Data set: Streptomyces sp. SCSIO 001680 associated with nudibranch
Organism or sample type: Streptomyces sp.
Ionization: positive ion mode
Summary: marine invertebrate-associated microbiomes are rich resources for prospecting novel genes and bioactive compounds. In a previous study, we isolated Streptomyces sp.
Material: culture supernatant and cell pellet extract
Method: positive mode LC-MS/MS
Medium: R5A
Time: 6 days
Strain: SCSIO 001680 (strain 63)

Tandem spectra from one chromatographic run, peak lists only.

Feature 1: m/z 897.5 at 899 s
(85.2 0.356); (97.1 0.384); (109.1 0.268); (111.2 0.183); (123.1 0.478); (125.2 0.205); (129.2 0.667); (137.1 0.905); (139.1 0.481); (149.2 0.194); (153.1 0.226); (179.2 0.598); (183.1 0.253); (263.2 1.000); (281.2 0.290); (313.2 0.188); (331.2 0.908); (363.2 0.481); (375.2 0.416); (391.3 0.439); (407.2 0.876); (409.3 0.228); (439.2 0.234); (471.3 0.189); (657.4 0.181); (689.4 0.220); (751.4 0.256); (897.5 0.489)

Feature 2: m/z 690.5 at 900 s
(69.2 0.038); (81.2 0.136); (95.2 0.208); (109.2 0.177); (121.2 0.070); (123.2 0.077); (135.2 0.076); (149.2 0.055); (179.2 0.085); (268.3 0.086); (549.5 1.000); (690.5 0.294)

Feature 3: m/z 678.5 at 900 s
(69.2 0.028); (71.2 0.053); (81.2 0.102); (83.2 0.082); (85.2 0.079); (95.2 0.188); (97.2 0.082); (109.2 0.144); (111.2 0.060); (123.2 0.086); (125.2 0.030); (137.2 0.060); (151.2 0.029); (268.3 0.090); (282.3 0.026); (299.3 0.043); (313.3 0.040); (537.5 1.000); (538.5 0.378); (678.5 0.233)

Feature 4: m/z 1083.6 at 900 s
(893.5 0.024); (1003.6 0.051); (1021.6 0.893); (1039.6 0.150); (1065.6 0.041); (1080.7 0.019); (1083.6 1.000)

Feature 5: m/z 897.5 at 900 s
(85.2 0.336); (97.1 0.380); (109.1 0.292); (111.2 0.253); (123.1 0.539); (125.2 0.203); (129.2 0.668); (137.1 0.909); (139.1 0.408); (149.2 0.206); (153.1 0.257); (179.2 0.544); (183.1 0.284); (245.2 0.173); (263.2 0.929); (281.2 0.312); (331.2 1.000); (363.2 0.552); (375.2 0.450); (391.3 0.433); (407.2 0.907); (409.3 0.262); (439.2 0.254); (471.3 0.212); (657.4 0.212); (689.4 0.244); (751.4 0.301); (897.5 0.529)

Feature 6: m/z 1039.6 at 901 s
(263.2 0.017); (849.5 0.020); (959.6 0.032); (977.6 0.760); (995.6 0.369); (1021.6 0.042); (1036.6 0.022); (1039.6 1.000)

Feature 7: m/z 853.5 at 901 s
(69.2 0.142); (85.2 0.290); (95.1 0.131); (97.1 0.370); (109.2 0.218); (123.1 0.181); (125.1 0.137); (127.1 0.251); (129.2 0.594); (179.2 0.304); (193.2 0.319); (245.2 0.140); (263.2 0.700); (281.2 0.244); (301.2 0.239); (319.2 1.000); (351.2 0.189); (363.2 0.286); (391.3 0.358); (395.2 0.144); (409.3 0.157); (413.2 0.186); (445.2 0.151); (551.5 0.494); (613.4 0.193); (707.4 0.210); (725.4 0.155); (853.5 0.348)

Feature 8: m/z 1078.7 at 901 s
(97.1 0.060); (123.2 0.080); (129.2 0.196); (139.1 0.083); (179.2 0.092); (235.2 0.084); (263.2 1.000); (281.2 0.074); (331.2 0.666); (337.2 0.077); (363.2 0.158); (391.3 0.043); (407.2 0.087); (593.4 0.067); (625.4 0.065); (1016.7 0.249); (1021.6 0.602); (1078.6 0.947)

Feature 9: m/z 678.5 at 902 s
(69.2 0.030); (71.2 0.051); (81.2 0.107); (83.2 0.090); (85.2 0.083); (95.2 0.199); (97.2 0.083); (109.2 0.141); (111.2 0.062); (123.2 0.098); (125.2 0.031); (137.2 0.063); (151.2 0.031); (268.3 0.082); (282.3 0.025); (299.3 0.043); (313.3 0.044); (537.5 1.000); (538.5 0.373); (678.5 0.237)

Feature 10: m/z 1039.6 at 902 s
(263.2 0.020); (849.5 0.022); (959.6 0.034); (977.6 0.780); (995.6 0.383); (1021.6 0.043); (1036.6 0.019); (1039.6 1.000)

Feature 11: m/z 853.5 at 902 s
(69.2 0.133); (85.2 0.252); (97.1 0.363); (109.2 0.181); (111.2 0.175); (123.1 0.174); (125.1 0.140); (127.1 0.199); (129.2 0.580); (149.2 0.126); (179.2 0.255); (193.2 0.331); (263.2 0.693); (281.2 0.220); (301.2 0.219); (319.2 1.000); (351.2 0.174); (363.2 0.256); (391.3 0.317); (409.3 0.149); (413.2 0.158); (445.3 0.137); (551.5 0.375); (581.3 0.125); (613.4 0.185); (707.4 0.172); (725.4 0.135); (853.5 0.302)

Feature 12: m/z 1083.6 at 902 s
(893.5 0.024); (1003.6 0.048); (1021.6 0.820); (1039.6 0.136); (1065.6 0.043); (1080.7 0.021); (1083.6 1.000)

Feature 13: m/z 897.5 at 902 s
(85.2 0.361); (97.1 0.469); (109.1 0.321); (111.2 0.235); (123.1 0.543); (125.2 0.189); (129.2 0.684); (137.1 0.980); (139.1 0.484); (153.1 0.247); (179.2 0.645); (183.1 0.291); (245.2 0.190); (263.2 0.963); (281.2 0.321); (331.2 1.000); (363.2 0.578); (375.2 0.418); (391.3 0.510); (395.3 0.199); (407.2 0.949); (409.3 0.281); (439.2 0.261); (471.3 0.246); (657.4 0.225); (689.4 0.265); (751.4 0.313); (897.5 0.505)

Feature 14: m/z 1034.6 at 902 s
(71.1 0.035); (97.1 0.054); (111.2 0.036); (129.2 0.184); (139.1 0.039); (153.1 0.021); (193.2 0.084); (223.2 0.034); (263.2 1.000); (281.2 0.047); (301.2 0.098); (319.2 0.357); (337.2 0.028); (363.2 0.044); (391.3 0.030); (581.3 0.061); (972.6 0.161); (977.6 0.364); (995.6 0.200); (1034.6 0.750)

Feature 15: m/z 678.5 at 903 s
(69.2 0.025); (71.2 0.047); (81.2 0.088); (83.2 0.082); (85.2 0.068); (95.2 0.169); (97.2 0.077); (109.2 0.129); (111.2 0.052); (123.2 0.085); (125.2 0.029); (137.2 0.059); (151.2 0.026); (268.3 0.077); (282.3 0.022); (299.3 0.040); (313.3 0.036); (537.5 1.000); (538.5 0.380); (678.5 0.237)

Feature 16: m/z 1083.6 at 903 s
(893.5 0.025); (1003.6 0.057); (1021.6 1.000); (1022.6 0.555); (1039.6 0.164); (1065.6 0.045); (1080.7 0.021); (1083.6 0.997)

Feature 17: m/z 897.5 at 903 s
(85.2 0.340); (97.1 0.459); (109.1 0.304); (111.2 0.260); (123.1 0.491); (125.2 0.219); (129.2 0.761); (137.1 0.934); (139.1 0.512); (149.2 0.239); (153.1 0.278); (179.2 0.725); (183.1 0.307); (245.2 0.228); (263.2 0.988); (281.2 0.318); (331.2 1.000); (363.2 0.567); (375.2 0.482); (391.3 0.513); (407.2 0.998); (409.3 0.281); (439.2 0.277); (471.3 0.275); (657.4 0.213); (689.4 0.276); (751.4 0.305); (897.5 0.494)

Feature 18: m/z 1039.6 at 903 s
(263.2 0.031); (977.6 0.671); (995.6 0.327); (1039.6 1.000)

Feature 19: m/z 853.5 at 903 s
(69.2 0.084); (81.2 0.083); (85.2 0.185); (97.1 0.219); (109.2 0.181); (123.1 0.117); (129.2 0.425); (139.1 0.068); (149.2 0.071); (169.1 0.073); (179.2 0.169); (193.2 0.235); (220.1 0.143); (263.2 0.531); (281.2 0.155); (301.2 0.160); (304.1 0.084); (319.2 0.569); (363.2 0.155); (391.3 0.182); (409.3 0.104); (551.5 1.000); (613.4 0.134); (675.4 0.082); (707.4 0.114); (725.4 0.097); (836.6 0.146); (853.5 0.232)

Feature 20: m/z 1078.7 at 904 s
(97.1 0.043); (109.1 0.053); (123.1 0.073); (129.2 0.172); (137.1 0.114); (139.1 0.070); (179.2 0.118); (219.2 0.026); (235.2 0.098); (245.2 0.047); (263.2 0.979); (281.2 0.070); (293.2 0.029); (313.2 0.066); (331.2 0.708); (337.2 0.065); (345.2 0.032); (363.2 0.182); (375.2 0.103); (391.3 0.051); (407.2 0.069); (593.3 0.099); (625.4 0.057); (657.4 0.027); (1016.6 0.248); (1021.6 0.570); (1039.6 0.101); (1078.6 1.000)

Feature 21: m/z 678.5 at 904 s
(71.2 0.049); (81.2 0.102); (83.2 0.086); (85.2 0.080); (95.2 0.205); (97.2 0.075); (109.2 0.147); (111.2 0.058); (123.2 0.101); (125.2 0.031); (137.2 0.062); (151.2 0.030); (268.3 0.082); (282.3 0.025); (299.3 0.044); (313.3 0.042); (537.5 1.000); (678.5 0.253)

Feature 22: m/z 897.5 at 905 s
(85.2 0.270); (97.1 0.355); (109.1 0.252); (111.2 0.213); (123.1 0.468); (129.2 0.612); (137.1 0.823); (139.1 0.435); (153.1 0.225); (179.2 0.610); (183.1 0.250); (263.2 0.945); (281.2 0.297); (313.2 0.193); (331.2 0.974); (363.2 0.553); (375.2 0.418); (391.3 0.483); (395.3 0.209); (407.2 1.000); (409.3 0.284); (439.2 0.282); (471.3 0.264); (625.4 0.194); (657.4 0.207); (689.4 0.255); (751.4 0.307); (897.5 0.455)

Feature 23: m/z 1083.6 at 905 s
(893.5 0.027); (1003.6 0.057); (1021.6 1.000); (1022.6 0.561); (1039.6 0.172); (1065.6 0.045); (1083.6 0.978)

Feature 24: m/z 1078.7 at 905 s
(109.1 0.047); (123.1 0.060); (129.2 0.135); (137.1 0.095); (139.1 0.076); (179.2 0.106); (235.2 0.079); (245.2 0.043); (263.2 0.940); (281.2 0.073); (293.2 0.033); (313.2 0.048); (331.2 0.678); (337.2 0.075); (345.2 0.037); (363.2 0.148); (375.2 0.087); (391.3 0.045); (407.2 0.062); (593.3 0.081); (607.4 0.035); (625.4 0.064); (657.4 0.030); (1003.6 0.038); (1016.6 0.258); (1021.6 0.738); (1039.6 0.135); (1078.6 1.000)

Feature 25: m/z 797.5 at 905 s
(109.1 0.136); (125.2 0.152); (137.1 0.263); (149.2 0.231); (151.1 0.086); (153.1 0.115); (163.1 0.072); (179.2 0.085); (205.2 0.035); (217.2 0.040); (233.2 0.142); (277.2 1.000); (407.2 0.159); (735.5 0.089); (797.5 0.470)

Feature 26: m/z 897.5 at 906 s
(85.2 0.314); (97.1 0.423); (109.1 0.295); (111.2 0.230); (123.1 0.485); (125.2 0.202); (129.2 0.669); (137.1 0.906); (139.1 0.467); (153.1 0.255); (179.2 0.660); (183.1 0.267); (263.2 0.994); (281.2 0.286); (313.2 0.206); (331.2 1.000); (363.2 0.581); (375.2 0.492); (391.3 0.536); (407.2 1.000); (409.3 0.293); (439.2 0.289); (471.3 0.257); (625.4 0.204); (657.4 0.206); (689.4 0.246); (751.4 0.271); (897.5 0.403)

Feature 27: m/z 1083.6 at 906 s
(893.5 0.025); (1003.6 0.051); (1021.6 0.902); (1039.6 0.151); (1065.6 0.040); (1083.6 1.000)

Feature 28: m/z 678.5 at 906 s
(83.2 0.100); (85.2 0.084); (95.2 0.213); (97.2 0.088); (109.2 0.146); (111.2 0.071); (123.2 0.113); (125.2 0.038); (137.2 0.075); (151.2 0.033); (268.3 0.097); (299.3 0.047); (313.3 0.031); (537.5 1.000); (678.5 0.277)

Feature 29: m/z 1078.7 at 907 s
(97.1 0.043); (129.2 0.171); (179.2 0.086); (235.2 0.070); (263.2 0.876); (331.2 0.666); (337.2 0.084); (363.2 0.143); (391.3 0.056); (407.2 0.062); (593.3 0.075); (625.4 0.077); (1016.6 0.245); (1021.6 0.882); (1078.6 1.000)

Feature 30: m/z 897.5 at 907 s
(85.2 0.332); (97.1 0.438); (109.1 0.283); (111.2 0.241); (123.1 0.483); (125.2 0.207); (129.2 0.699); (137.1 0.878); (139.1 0.480); (153.1 0.230); (179.2 0.643); (183.1 0.257); (263.2 0.965); (281.2 0.280); (313.2 0.204); (331.2 1.000); (363.2 0.593); (375.2 0.504); (391.3 0.535); (395.3 0.201); (407.2 0.971); (409.3 0.271); (439.2 0.283); (471.3 0.255); (657.4 0.226); (689.4 0.247); (751.4 0.267); (897.5 0.397)

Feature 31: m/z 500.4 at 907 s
(172.1 1.000); (173.1 0.114); (500.4 0.372)

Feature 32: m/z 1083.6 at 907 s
(893.5 0.028); (1003.6 0.055); (1021.6 0.896); (1039.6 0.147); (1065.6 0.046); (1083.6 1.000)

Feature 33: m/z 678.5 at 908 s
(81.2 0.109); (85.2 0.073); (95.2 0.213); (97.2 0.096); (109.2 0.165); (111.2 0.064); (123.2 0.098); (125.2 0.038); (137.2 0.072); (151.2 0.034); (268.3 0.086); (299.3 0.044); (313.3 0.041); (537.5 1.000); (678.5 0.266)

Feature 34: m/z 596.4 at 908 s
(81.2 0.035); (93.2 0.058); (107.2 0.069); (133.2 0.048); (156.1 0.216); (172.1 0.175); (174.1 0.109); (185.2 0.041); (196.2 0.216); (208.2 0.073); (210.2 0.152); (212.1 0.367); (226.2 0.137); (322.2 0.096); (578.4 0.256); (596.4 1.000)

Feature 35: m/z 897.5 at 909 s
(85.2 0.312); (97.1 0.425); (109.1 0.277); (111.2 0.251); (123.1 0.473); (125.2 0.178); (129.2 0.664); (137.1 0.861); (139.1 0.451); (149.2 0.186); (153.1 0.242); (179.2 0.591); (183.1 0.243); (263.2 0.920); (281.2 0.256); (313.2 0.174); (331.2 1.000); (363.2 0.495); (375.2 0.459); (391.3 0.480); (407.2 0.860); (409.3 0.275); (439.2 0.240); (471.3 0.229); (657.4 0.211); (689.4 0.212); (751.4 0.240); (897.5 0.392)

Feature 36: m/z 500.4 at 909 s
(172.1 1.000); (173.1 0.126); (500.4 0.346)

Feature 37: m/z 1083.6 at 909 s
(893.5 0.029); (1003.6 0.063); (1021.6 0.998); (1022.6 0.559); (1039.6 0.172); (1065.6 0.049); (1083.6 1.000)

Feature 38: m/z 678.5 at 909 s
(71.2 0.049); (81.2 0.085); (83.2 0.088); (85.2 0.078); (95.2 0.191); (97.2 0.072); (109.2 0.137); (111.2 0.058); (123.2 0.094); (125.2 0.031); (137.2 0.064); (151.2 0.030); (268.3 0.086); (282.3 0.026); (299.3 0.043); (313.3 0.038); (537.5 1.000); (678.5 0.263)

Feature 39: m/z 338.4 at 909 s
(69.2 0.066); (81.2 0.071); (83.2 0.138); (95.2 0.082); (97.2 0.122); (109.2 0.054); (114.2 0.063); (125.2 0.030); (135.2 0.046); (139.2 0.019); (149.2 0.031); (163.2 0.022); (170.2 0.020); (184.2 0.020); (198.2 0.025); (254.3 0.023); (303.3 0.085); (321.3 0.219); (338.4 1.000)

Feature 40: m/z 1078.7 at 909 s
(97.1 0.044); (109.1 0.058); (123.1 0.065); (129.2 0.187); (137.1 0.107); (139.1 0.076); (179.2 0.106); (235.2 0.081); (245.2 0.048); (263.2 1.000); (281.2 0.082); (301.2 0.034); (313.2 0.050); (319.2 0.050); (331.2 0.713); (337.2 0.080); (363.2 0.146); (375.2 0.100); (391.3 0.042); (407.2 0.074); (409.3 0.029); (593.3 0.092); (625.4 0.063); (1003.6 0.049); (1016.6 0.270); (1021.6 0.690); (1039.6 0.127); (1078.6 0.992)

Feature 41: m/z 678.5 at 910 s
(69.2 0.025); (71.2 0.051); (81.2 0.099); (83.2 0.088); (85.2 0.077); (95.2 0.198); (97.2 0.077); (109.2 0.147); (111.2 0.059); (123.2 0.086); (125.2 0.031); (137.2 0.065); (151.2 0.030); (268.3 0.082); (282.3 0.025); (299.3 0.042); (313.3 0.042); (537.5 1.000); (538.5 0.371); (678.5 0.235)

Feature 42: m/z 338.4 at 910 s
(69.2 0.064); (81.2 0.059); (83.2 0.132); (95.2 0.078); (97.2 0.127); (109.2 0.050); (121.2 0.052); (125.2 0.037); (135.2 0.047); (149.2 0.036); (153.2 0.014); (156.2 0.022); (212.2 0.023); (268.3 0.025); (303.3 0.092); (321.3 0.191); (338.4 1.000)

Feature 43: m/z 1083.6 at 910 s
(893.5 0.025); (1003.6 0.046); (1021.6 0.875); (1039.6 0.140); (1065.6 0.043); (1080.7 0.019); (1083.6 1.000)

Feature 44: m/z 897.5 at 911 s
(85.2 0.355); (97.1 0.422); (109.1 0.286); (111.2 0.257); (123.1 0.527); (129.2 0.687); (137.1 0.912); (139.1 0.430); (149.2 0.215); (153.1 0.247); (179.2 0.571); (183.1 0.281); (191.2 0.187); (263.2 0.923); (281.2 0.254); (313.2 0.195); (331.2 1.000); (363.2 0.520); (375.2 0.393); (391.3 0.452); (407.2 0.811); (409.3 0.245); (439.2 0.254); (471.3 0.209); (657.4 0.203); (689.4 0.203); (751.4 0.289); (897.5 0.523)

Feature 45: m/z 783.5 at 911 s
(99.1 0.175); (109.1 0.236); (113.1 0.093); (123.1 0.255); (125.2 0.135); (133.2 0.098); (135.1 0.105); (137.1 0.636); (139.1 0.219); (149.2 0.168); (151.1 0.149); (153.1 0.182); (179.2 0.251); (245.2 0.094); (247.2 0.091); (263.2 1.000); (319.2 0.121); (331.2 0.324); (333.2 0.099); (363.2 0.169); (375.2 0.093); (407.2 0.213); (593.3 0.145); (625.4 0.157); (657.4 0.171); (689.4 0.144); (721.5 0.272); (783.4 0.306)

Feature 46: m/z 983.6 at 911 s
(743.4 0.076); (761.4 0.060); (793.5 0.034); (805.4 0.033); (889.5 0.907); (890.5 0.458); (907.5 0.108); (921.6 0.629); (939.6 0.039); (951.5 1.000); (952.5 0.527); (983.6 0.412)

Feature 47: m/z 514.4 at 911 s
(81.2 0.068); (107.2 0.051); (133.2 0.071); (156.1 0.212); (172.1 0.126); (182.1 0.098); (196.2 0.403); (212.1 0.519); (226.2 0.105); (496.4 0.343); (514.4 1.000)

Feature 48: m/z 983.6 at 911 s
(743.4 0.094); (761.4 0.081); (793.5 0.043); (805.4 0.028); (889.5 1.000); (890.5 0.500); (907.5 0.108); (921.6 0.610); (939.6 0.038); (951.5 0.854); (952.5 0.451); (953.5 0.142); (983.6 0.345)

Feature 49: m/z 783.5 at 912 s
(99.1 0.172); (107.2 0.105); (109.1 0.246); (123.1 0.254); (125.2 0.153); (135.1 0.111); (137.1 0.643); (139.1 0.220); (149.2 0.176); (151.1 0.151); (153.1 0.196); (179.2 0.232); (193.2 0.106); (245.2 0.103); (247.2 0.097); (263.2 1.000); (319.2 0.126); (331.2 0.380); (333.2 0.123); (363.2 0.193); (375.2 0.111); (407.2 0.267); (593.3 0.168); (625.4 0.179); (657.4 0.190); (689.4 0.142); (721.4 0.298); (783.4 0.310)

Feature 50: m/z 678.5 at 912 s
(71.2 0.044); (81.2 0.098); (83.2 0.085); (85.2 0.072); (95.2 0.185); (97.2 0.073); (109.2 0.120); (111.2 0.053); (123.2 0.089); (125.2 0.033); (137.2 0.063); (151.2 0.028); (268.3 0.076); (282.3 0.025); (299.3 0.038); (313.3 0.034); (537.5 1.000); (678.5 0.249)

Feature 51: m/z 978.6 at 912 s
(97.1 0.043); (109.1 0.069); (123.1 0.098); (129.2 0.153); (137.1 0.206); (139.1 0.100); (179.2 0.126); (193.2 0.047); (235.2 0.063); (247.2 0.081); (263.2 0.776); (313.2 0.053); (319.2 0.052); (331.2 0.540); (351.2 0.046); (363.2 0.068); (375.2 0.138); (383.3 0.055); (407.2 0.056); (593.3 0.067); (625.4 0.058); (743.4 0.050); (889.5 0.752); (916.6 0.292); (921.6 0.549); (946.6 0.129); (951.5 1.000); (978.6 0.928)
